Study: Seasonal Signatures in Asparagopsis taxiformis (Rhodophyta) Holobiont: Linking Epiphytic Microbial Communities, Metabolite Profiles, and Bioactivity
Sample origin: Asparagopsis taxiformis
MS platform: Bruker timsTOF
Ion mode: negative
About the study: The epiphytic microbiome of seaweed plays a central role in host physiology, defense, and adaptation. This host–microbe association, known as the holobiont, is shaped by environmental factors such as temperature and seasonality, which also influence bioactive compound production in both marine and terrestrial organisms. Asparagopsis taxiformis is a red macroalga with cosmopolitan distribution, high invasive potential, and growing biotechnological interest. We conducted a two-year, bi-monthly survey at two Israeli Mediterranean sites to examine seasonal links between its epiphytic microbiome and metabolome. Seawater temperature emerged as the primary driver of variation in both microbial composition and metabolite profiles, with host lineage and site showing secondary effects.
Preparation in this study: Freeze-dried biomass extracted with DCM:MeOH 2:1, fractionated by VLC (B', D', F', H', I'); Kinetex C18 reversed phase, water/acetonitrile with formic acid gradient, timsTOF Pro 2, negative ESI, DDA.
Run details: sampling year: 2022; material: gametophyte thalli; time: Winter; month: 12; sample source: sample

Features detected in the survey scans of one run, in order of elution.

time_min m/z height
5.90 520.743 2.2e3
5.90 574.675 1.6e3
5.90 658.504 1.4e3
5.92 576.597 4.9e3
5.92 440.744 2.4e3
5.92 442.743 2.3e3
5.92 408.741 1.4e3
5.92 625.651 1.3e3
5.94 600.498 5.1e3
5.94 582.591 4.6e3
5.94 598.500 4.4e3
5.94 602.496 4.2e3
5.94 597.498 2.3e3
5.94 276.937 2.2e3
5.94 473.871 1.8e3
5.94 480.773 1.4e3
5.95 492.816 4.9e3
5.95 496.812 4.2e3
5.95 522.739 2.4e3
5.95 586.723 2.4e3
5.95 578.731 2.2e3
5.97 562.633 4.2e3
5.97 560.635 2.7e3
5.97 564.632 2.1e3
5.97 536.684 2.0e3
5.97 674.651 1.6e3
5.99 474.750 1.8e3
5.99 419.183 1.7e3
6.01 516.744 4.9e3
6.01 518.743 4.0e3
6.02 602.594 3.4e3
6.02 604.592 3.2e3
6.02 714.528 3.2e3
6.02 565.693 3.1e3
6.02 606.591 1.8e3
6.02 634.601 1.7e3
6.04 660.656 5.8e3
6.04 626.582 4.4e3
6.04 594.726 4.0e3
6.04 656.659 3.4e3
